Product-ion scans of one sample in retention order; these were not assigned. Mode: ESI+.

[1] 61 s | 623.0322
m/e	Relative (%)
393.970	21
413.976	16
415.973	13
455.985	22
475.992	22
477.989	40
540.006	100
541.010	14
558.018	32
623.032	95

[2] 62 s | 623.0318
m/e	Relative (%)
331.953	12
393.968	22
413.975	15
415.972	15
455.986	21
475.991	25
477.988	37
540.006	95
558.014	30
623.031	100

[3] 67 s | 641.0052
m/e	Relative (%)
222.965	8
371.964	9
515.108	9
538.021	13
540.012	10
601.878	17
601.964	14
602.017	100
603.028	15
622.040	13

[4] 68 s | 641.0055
m/e	Relative (%)
400.867	8
518.027	8
521.986	7
538.002	8
582.010	16
602.023	100
603.019	16
620.004	9
637.972	13
641.006	14

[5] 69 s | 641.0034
m/e	Relative (%)
330.995	8
336.908	8
518.011	11
540.008	16
562.011	8
602.026	100
603.030	31
622.039	9
637.959	8
641.007	10

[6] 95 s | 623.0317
m/e	Relative (%)
331.952	13
393.968	24
413.975	16
415.971	14
455.987	22
475.992	23
477.988	40
540.005	100
558.017	36
623.032	88

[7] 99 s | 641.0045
m/e	Relative (%)
392.891	6
404.867	6
518.006	12
540.013	9
582.015	8
601.944	6
602.023	100
603.021	17
637.972	6
641.010	10

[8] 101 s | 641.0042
m/e	Relative (%)
259.938	8
284.843	8
540.009	6
582.005	9
602.024	100
603.023	22
604.038	6
617.965	6
640.999	10

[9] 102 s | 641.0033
m/e	Relative (%)
274.111	5
291.927	8
374.904	5
393.968	10
455.992	9
481.130	6
582.010	6
602.025	100
603.015	15
619.912	6

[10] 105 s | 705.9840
m/e	Relative (%)
107.973	8
517.999	8
601.965	13
602.024	59
603.029	8
643.930	8
644.012	100
645.028	12
685.970	11
705.992	50

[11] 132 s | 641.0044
m/e	Relative (%)
194.837	5
289.940	6
306.961	6
518.015	7
540.011	5
582.024	10
601.896	6
602.024	100
603.020	16
641.005	9

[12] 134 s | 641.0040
m/e	Relative (%)
406.833	6
455.986	12
539.998	11
562.007	10
582.015	8
602.025	100
603.034	11
604.023	9
637.976	9
641.003	23

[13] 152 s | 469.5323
m/e	Relative (%)
183.156	12
211.147	13
279.089	12
301.076	12
313.122	13
317.032	11
337.061	11
353.064	10
371.069	100
373.078	13

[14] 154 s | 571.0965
m/e	Relative (%)
226.027	5
293.014	17
301.072	100
302.075	14
303.070	5

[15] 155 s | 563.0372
m/e	Relative (%)
156.013	29
271.031	15
279.090	6
293.013	100
294.014	12
295.013	10
308.976	5
344.998	14
363.009	24
364.006	4

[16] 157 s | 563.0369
m/e	Relative (%)
108.048	3
156.011	12
271.030	4
293.012	100
294.015	13
295.007	8
311.023	5
344.999	7
363.010	12

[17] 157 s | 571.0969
m/e	Relative (%)
226.021	4
293.012	18
301.071	100
302.078	17
303.069	5
363.008	4

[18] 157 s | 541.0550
m/e	Relative (%)
108.046	10
116.034	7
156.013	100
157.015	11
158.007	4
271.029	67
272.032	8
274.030	3
363.005	7

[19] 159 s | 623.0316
m/e	Relative (%)
331.952	13
393.969	25
413.974	14
415.972	14
455.987	20
475.993	23
477.987	38
540.005	100
558.015	35
623.032	87

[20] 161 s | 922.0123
m/e	Relative (%)
269.946	2
301.071	18
302.082	2
303.074	2
622.025	3
677.984	5
732.799	2
789.977	3
790.011	5
922.010	100

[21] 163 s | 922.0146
m/e	Relative (%)
214.848	2
301.071	12
302.070	5
303.075	2
436.876	2
622.018	2
678.214	2
695.948	2
789.996	2
922.013	100

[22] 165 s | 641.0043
m/e	Relative (%)
204.981	10
518.016	7
539.998	7
575.965	8
582.008	9
602.018	100
603.018	22
631.019	7
637.979	7
640.997	15

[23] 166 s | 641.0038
m/e	Relative (%)
331.947	10
455.980	10
539.998	13
582.024	8
602.028	100
602.143	5
603.008	14
604.036	5
619.955	5
641.008	17

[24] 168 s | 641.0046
m/e	Relative (%)
417.120	7
455.977	8
477.985	9
582.018	11
601.959	9
602.025	100
603.025	18
621.000	6
637.977	8
641.008	6

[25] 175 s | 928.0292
m/e	Relative (%)
285.020	12
307.001	64
308.002	19
358.984	14
376.993	33
606.979	16
608.974	15
624.991	100
625.999	27
626.991	63

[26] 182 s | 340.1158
m/e	Relative (%)
100.998	4
182.061	24
186.052	5
202.082	4
210.052	24
254.042	21
255.051	7
282.074	100
283.078	13
340.115	5

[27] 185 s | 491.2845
m/e	Relative (%)
102.062	6
119.054	6
136.078	52
183.150	6
200.063	6
229.154	100
230.160	13
235.145	8
375.975	6
377.000	8

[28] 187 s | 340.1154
m/e	Relative (%)
182.064	16
210.054	38
254.039	19
272.071	8
282.041	8
282.074	100
283.082	24
300.082	9
312.088	7
340.117	19

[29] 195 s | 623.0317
m/e	Relative (%)
331.952	13
393.970	23
413.976	17
415.971	14
455.985	21
475.994	25
477.989	38
540.005	100
558.016	31
623.032	79

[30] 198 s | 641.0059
m/e	Relative (%)
197.083	6
289.940	5
384.919	6
393.974	5
456.000	6
538.014	8
561.992	6
602.018	100
603.030	12
640.996	7

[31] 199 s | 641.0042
m/e	Relative (%)
211.150	7
373.959	8
393.974	7
455.982	17
542.013	8
601.912	7
602.022	100
603.013	16
631.025	11
637.973	12

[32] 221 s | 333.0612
m/e	Relative (%)
108.046	6
156.082	10
218.020	7
230.044	8
231.990	10
237.986	6
248.049	8
271.117	6
331.203	11
333.063	100

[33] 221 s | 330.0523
m/e	Relative (%)
99.989	23
108.046	86
127.053	24
156.013	39
156.082	100
218.020	51
230.041	35
245.095	47
311.078	71
312.088	26

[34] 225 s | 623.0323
m/e	Relative (%)
331.953	14
393.970	25
413.975	16
415.971	15
455.987	22
475.993	24
477.988	43
540.005	100
558.017	35
623.032	86

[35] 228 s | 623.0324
m/e	Relative (%)
331.953	13
393.970	23
413.976	16
415.972	15
455.986	21
475.993	24
477.989	38
540.006	100
558.016	36
623.033	87

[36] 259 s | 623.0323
m/e	Relative (%)
393.968	25
413.975	17
415.971	15
455.987	20
475.992	20
477.988	42
540.004	100
541.007	13
558.016	35
623.031	99

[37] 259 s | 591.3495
m/e	Relative (%)
105.073	3
117.073	3
191.084	4
233.133	24
234.134	5
278.189	100
279.192	21

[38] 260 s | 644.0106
m/e	Relative (%)
150.079	5
233.124	13
234.134	6
278.189	100
279.195	18
436.930	5
501.997	7
602.019	34
619.961	5
644.010	31

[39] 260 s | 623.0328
m/e	Relative (%)
393.969	27
413.976	18
415.973	16
455.986	22
475.993	24
477.989	42
540.006	100
541.009	14
558.016	32
623.032	99

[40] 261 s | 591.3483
m/e	Relative (%)
105.073	3
117.075	3
191.084	3
229.030	3
233.134	26
278.189	100
279.193	28
280.187	4

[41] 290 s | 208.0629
m/e	Relative (%)
111.050	26
139.109	24
154.885	23
161.989	22
168.951	21
175.147	28
182.098	21
184.117	100
185.113	32
189.044	25

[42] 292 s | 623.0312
m/e	Relative (%)
331.952	14
393.969	25
413.975	16
415.971	15
455.986	23
475.992	24
477.988	44
540.005	100
558.016	36
623.031	91

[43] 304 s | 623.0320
m/e	Relative (%)
393.969	24
413.975	14
415.971	14
455.985	19
475.993	24
477.989	36
540.005	100
541.009	13
558.017	36
623.032	93

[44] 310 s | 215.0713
m/e	Relative (%)
115.967	15
121.015	15
133.977	13
142.058	12
152.028	13
167.950	13
184.111	47
196.114	15
200.101	17
212.106	100

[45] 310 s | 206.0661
m/e	Relative (%)
103.016	25
123.076	20
125.065	15
146.968	21
148.085	23
152.034	21
165.046	16
184.086	25
184.114	100
185.115	15

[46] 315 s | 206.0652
m/e	Relative (%)
113.001	77
137.035	65
146.014	70
149.066	65
159.052	83
164.101	64
171.946	62
182.998	84
184.109	100
206.065	77

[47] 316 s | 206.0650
m/e	Relative (%)
103.009	49
107.057	51
112.055	52
121.021	49
121.066	49
148.081	49
158.025	50
174.991	49
184.109	100
189.041	51

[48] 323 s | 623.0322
m/e	Relative (%)
393.970	24
413.975	19
415.972	15
455.987	22
475.993	22
477.988	40
540.006	100
541.008	12
558.017	35
623.033	92

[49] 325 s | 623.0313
m/e	Relative (%)
393.969	21
413.976	14
415.971	12
455.985	22
475.991	24
477.987	41
540.005	100
541.009	11
558.017	35
623.031	78

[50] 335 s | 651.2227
m/e	Relative (%)
336.121	80
337.105	100
338.114	22

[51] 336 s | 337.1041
m/e	Relative (%)
107.066	23
146.055	23
147.121	23
231.057	24
232.920	23
268.089	28
281.878	27
308.091	100
331.206	27
335.153	26

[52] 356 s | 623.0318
m/e	Relative (%)
331.952	13
393.970	26
413.976	16
415.971	15
455.988	22
475.990	23
477.989	37
540.006	100
558.017	33
623.033	89

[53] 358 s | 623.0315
m/e	Relative (%)
331.952	13
393.970	26
413.974	15
415.971	16
455.986	20
475.993	25
477.988	37
540.005	100
558.017	31
623.031	86

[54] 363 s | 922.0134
m/e	Relative (%)
499.867	3
500.906	3
571.912	3
590.794	3
633.003	3
647.299	4
692.489	3
695.956	3
871.433	3
922.016	100

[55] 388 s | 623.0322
m/e	Relative (%)
331.953	13
393.970	21
413.976	16
415.971	15
455.985	21
475.993	23
477.988	42
540.005	100
558.017	34
623.032	80

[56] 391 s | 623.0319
m/e	Relative (%)
331.952	15
393.971	26
413.977	19
415.972	16
455.985	24
475.993	25
477.988	45
540.005	100
558.016	37
623.031	86

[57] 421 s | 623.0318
m/e	Relative (%)
393.970	25
413.977	15
415.972	14
455.987	20
475.992	24
477.987	36
540.005	100
541.009	13
558.017	34
623.031	83

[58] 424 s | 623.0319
m/e	Relative (%)
393.970	30
413.975	16
415.969	18
455.988	19
475.993	22
477.987	42
540.005	100
541.006	12
558.017	35
623.030	83

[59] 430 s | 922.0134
m/e	Relative (%)
158.910	4
159.096	6
236.135	5
274.270	4
278.163	4
551.513	3
678.979	4
789.991	5
922.017	100

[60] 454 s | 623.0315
m/e	Relative (%)
331.952	13
393.969	23
413.975	14
415.972	15
455.987	18
475.992	18
477.988	36
540.005	100
558.016	31
623.033	68

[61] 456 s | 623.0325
m/e	Relative (%)
331.953	13
393.969	24
413.975	17
415.971	19
455.985	24
475.993	26
477.988	46
540.005	100
558.016	36
623.032	77

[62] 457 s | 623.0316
m/e	Relative (%)
331.952	13
393.971	25
413.974	18
415.974	15
455.985	23
475.993	24
477.988	43
540.005	100
558.017	32
623.030	91

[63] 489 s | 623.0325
m/e	Relative (%)
351.957	13
393.970	25
413.974	16
415.971	18
455.987	24
475.994	24
477.988	44
540.005	100
558.017	37
623.031	92

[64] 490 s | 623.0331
m/e	Relative (%)
331.951	16
393.972	20
413.976	19
415.973	14
455.985	20
475.993	22
477.989	38
540.006	100
558.017	30
623.032	85

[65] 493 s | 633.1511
m/e	Relative (%)
223.064	11
224.063	8
225.041	15
285.007	14
299.063	13
301.059	9
355.072	10
356.073	14
357.063	13
633.150	100

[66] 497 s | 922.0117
m/e	Relative (%)
198.966	10
218.078	7
225.072	7
281.127	14
551.499	9
565.531	9
753.472	24
754.458	8
789.987	9
922.014	100

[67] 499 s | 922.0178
m/e	Relative (%)
97.104	5
190.911	5
198.972	5
347.311	5
523.490	8
537.497	6
753.467	16
754.482	11
781.488	5
922.018	100

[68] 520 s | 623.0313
m/e	Relative (%)
331.953	17
393.968	33
413.977	17
415.970	17
455.988	24
475.993	29
477.987	39
540.005	100
558.016	32
623.032	89

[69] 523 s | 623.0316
m/e	Relative (%)
331.954	15
393.971	27
413.973	17
415.968	19
455.986	26
475.993	29
477.988	51
540.005	100
558.015	37
623.031	98

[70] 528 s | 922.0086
m/e	Relative (%)
123.044	6
124.089	6
198.974	7
523.472	12
551.502	7
552.504	5
613.118	5
753.464	16
754.479	5
922.015	100

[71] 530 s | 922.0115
m/e	Relative (%)
139.088	4
198.975	12
284.825	4
286.077	4
522.380	4
537.482	6
551.504	6
753.470	12
789.996	5
922.008	100

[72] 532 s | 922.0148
m/e	Relative (%)
195.005	6
198.974	8
239.237	7
264.129	6
346.828	6
369.105	6
753.471	19
754.473	5
789.968	7
922.016	100

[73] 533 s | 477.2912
m/e	Relative (%)
147.123	11
251.047	5
253.043	100
254.046	18
271.047	9
309.104	42
310.105	6
327.113	4
365.165	17
366.168	5

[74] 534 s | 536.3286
m/e	Relative (%)
147.117	11
253.042	100
254.047	10
271.054	12
282.282	49
309.102	98
310.108	16
327.116	10
365.165	91
366.169	13

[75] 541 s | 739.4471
m/e	Relative (%)
167.056	52
198.976	52
225.040	43
239.096	30
299.059	100
359.028	64
360.027	17
551.498	20
565.522	18
739.446	24

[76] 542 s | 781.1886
m/e	Relative (%)
223.062	11
285.010	14
299.060	29
301.057	18
355.067	36
356.069	14
357.066	30
359.032	13
360.023	13
781.188	100

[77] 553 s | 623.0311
m/e	Relative (%)
331.953	14
393.968	26
413.974	15
415.971	19
455.986	26
475.993	26
477.986	44
540.006	100
558.014	32
623.031	88

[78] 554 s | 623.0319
m/e	Relative (%)
331.953	13
393.969	24
413.975	17
415.972	16
455.986	24
475.991	25
477.987	41
540.005	100
558.016	33
623.032	80

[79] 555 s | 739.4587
m/e	Relative (%)
167.057	14
198.974	100
216.987	18
285.241	16
299.066	14
523.468	41
524.474	13
551.509	43
565.516	33
739.456	49

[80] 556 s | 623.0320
m/e	Relative (%)
331.953	16
393.970	31
413.976	18
415.970	20
455.985	22
475.992	24
477.990	46
540.006	100
558.015	33
623.033	69

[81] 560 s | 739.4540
m/e	Relative (%)
109.105	16
198.975	100
285.239	16
313.270	17
523.472	60
551.501	33
565.518	25
566.523	14
598.241	19
739.448	82

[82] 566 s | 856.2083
m/e	Relative (%)
225.059	11
299.061	17
300.057	17
355.069	31
356.067	25
357.072	28
358.067	25
360.028	18
361.026	15
856.212	100

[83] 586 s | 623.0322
m/e	Relative (%)
331.953	16
393.966	24
413.977	15
455.984	20
475.989	24
477.988	43
540.005	100
541.006	13
558.018	26
623.033	56

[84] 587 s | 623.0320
m/e	Relative (%)
351.959	15
393.969	23
413.975	17
415.969	20
455.985	21
475.995	31
477.989	52
540.005	100
558.017	36
623.033	84

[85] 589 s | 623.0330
m/e	Relative (%)
331.953	13
393.968	36
413.982	19
415.973	13
455.985	29
475.992	31
477.988	46
540.006	100
558.016	30
623.031	80

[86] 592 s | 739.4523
m/e	Relative (%)
198.973	100
216.982	20
239.234	9
354.156	10
483.207	10
523.469	25
551.505	15
552.509	14
566.524	10
739.455	48

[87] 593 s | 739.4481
m/e	Relative (%)
123.045	9
198.974	100
216.986	28
409.169	11
523.479	37
524.479	17
551.498	24
565.524	14
567.521	9
739.447	47

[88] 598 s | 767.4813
m/e	Relative (%)
198.974	100
199.980	13
216.989	16
301.209	11
312.154	10
313.269	9
551.496	34
552.508	14
579.524	10
767.483	69

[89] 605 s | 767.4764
m/e	Relative (%)
198.974	100
199.979	7
216.988	11
279.121	9
287.081	7
293.134	8
313.276	9
551.502	19
552.506	10
767.481	49

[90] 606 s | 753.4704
m/e	Relative (%)
109.107	8
198.974	100
216.988	13
223.091	7
299.264	8
537.489	10
538.504	7
565.518	8
579.527	8
753.465	31

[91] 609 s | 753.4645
m/e	Relative (%)
198.974	100
216.981	10
253.132	8
267.121	8
299.248	8
313.271	9
497.217	11
537.498	12
565.506	18
753.458	34

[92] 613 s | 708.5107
m/e	Relative (%)
439.205	32
495.266	100
496.272	32
537.498	18
551.327	71
552.329	28
607.386	81
608.394	26
663.456	44
664.468	18

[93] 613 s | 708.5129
m/e	Relative (%)
439.200	20
440.203	10
495.265	86
496.270	30
551.330	100
552.330	44
607.389	92
608.385	22
663.454	50
664.456	18

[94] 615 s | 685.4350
m/e	Relative (%)
685.435	100

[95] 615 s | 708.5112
m/e	Relative (%)
439.202	20
495.265	94
496.267	31
551.328	100
552.330	33
553.334	8
607.391	75
608.395	28
663.454	43
664.458	19

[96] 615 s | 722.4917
m/e	Relative (%)
439.202	7
495.264	39
496.269	10
551.329	35
552.332	14
607.388	25
608.393	11
663.453	12
685.435	100
686.441	6

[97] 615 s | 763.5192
m/e	Relative (%)
98.075	5
101.074	100
103.085	5
181.083	5
195.002	42
198.987	6
269.093	5
381.149	5
664.326	6
759.518	6

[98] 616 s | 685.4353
m/e	Relative (%)
685.435	100

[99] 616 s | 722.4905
m/e	Relative (%)
439.199	6
495.263	33
496.266	10
551.328	31
552.329	13
607.391	18
608.397	7
663.450	10
685.436	100
686.435	5

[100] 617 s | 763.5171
m/e	Relative (%)
101.075	100
102.077	7
111.012	6
195.003	67
198.973	19
216.987	8
266.101	6
508.243	7
566.533	6
743.342	6

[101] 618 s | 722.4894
m/e	Relative (%)
195.002	15
439.202	7
495.262	21
496.279	12
551.326	28
552.334	10
607.390	16
608.394	8
663.453	8
685.438	100

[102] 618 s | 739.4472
m/e	Relative (%)
109.101	7
198.974	100
216.987	14
523.468	12
524.475	7
551.512	11
552.498	8
685.435	9
737.496	9
739.448	44

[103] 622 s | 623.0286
m/e	Relative (%)
331.948	14
371.976	12
393.973	18
413.975	22
455.985	15
477.992	29
540.005	66
541.009	12
558.015	26
623.028	100

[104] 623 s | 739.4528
m/e	Relative (%)
198.973	100
199.976	12
216.986	21
237.104	8
311.144	10
461.220	15
475.243	11
483.206	8
523.467	10
739.449	66

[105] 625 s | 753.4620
m/e	Relative (%)
175.032	9
176.997	7
198.975	100
216.987	13
239.090	7
350.193	7
454.220	6
538.492	9
685.456	8
753.462	53

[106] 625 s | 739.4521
m/e	Relative (%)
194.998	6
198.973	100
216.984	20
287.192	7
323.145	7
461.236	6
523.472	8
551.487	6
685.414	6
739.454	48

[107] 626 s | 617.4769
m/e	Relative (%)
163.078	4
175.030	4
176.074	4
202.064	4
242.979	5
380.172	4
559.518	100
560.514	40
561.534	6
615.581	9

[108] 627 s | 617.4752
m/e	Relative (%)
193.042	3
251.123	3
252.129	3
352.946	4
472.327	3
559.516	100
560.519	40
561.528	12
615.505	4
615.582	12

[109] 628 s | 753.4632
m/e	Relative (%)
198.974	100
216.984	8
239.100	8
287.202	12
301.206	7
497.215	10
537.495	11
559.517	26
565.520	9
753.466	58

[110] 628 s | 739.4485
m/e	Relative (%)
198.974	100
199.974	11
216.985	14
247.065	7
301.207	9
475.262	6
523.474	7
551.507	11
559.508	8
739.451	43

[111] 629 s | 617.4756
m/e	Relative (%)
145.026	7
197.075	6
209.077	7
211.090	6
233.134	7
315.184	9
559.514	100
560.524	34
561.523	9
615.580	51

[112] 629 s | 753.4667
m/e	Relative (%)
159.967	6
198.975	100
216.979	16
225.231	6
259.005	6
287.194	8
475.237	7
537.483	7
559.517	11
753.472	39

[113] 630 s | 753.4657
m/e	Relative (%)
137.066	5
198.975	100
216.984	14
437.185	6
497.218	7
537.502	6
559.517	9
560.520	5
685.430	5
753.469	52

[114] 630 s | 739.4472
m/e	Relative (%)
198.974	100
211.206	12
216.985	15
461.229	8
475.235	8
523.475	16
551.498	11
560.525	10
565.530	11
739.449	55

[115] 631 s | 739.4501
m/e	Relative (%)
198.975	100
216.989	17
273.181	9
383.200	8
461.229	14
483.205	16
523.470	11
551.505	14
565.501	11
739.454	63

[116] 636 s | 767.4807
m/e	Relative (%)
198.974	100
216.982	17
381.191	8
387.197	5
438.212	6
451.220	6
489.263	8
511.247	9
551.516	7
767.480	49

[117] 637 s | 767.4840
m/e	Relative (%)
176.057	5
198.943	7
198.975	100
207.110	5
216.986	12
235.130	8
313.267	5
511.241	6
551.509	13
767.488	41

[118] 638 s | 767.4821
m/e	Relative (%)
197.082	6
198.974	100
216.989	11
311.144	6
379.999	6
441.294	7
489.262	11
511.239	7
551.509	11
767.484	67

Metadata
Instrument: maXis
Run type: pooled QC
Project: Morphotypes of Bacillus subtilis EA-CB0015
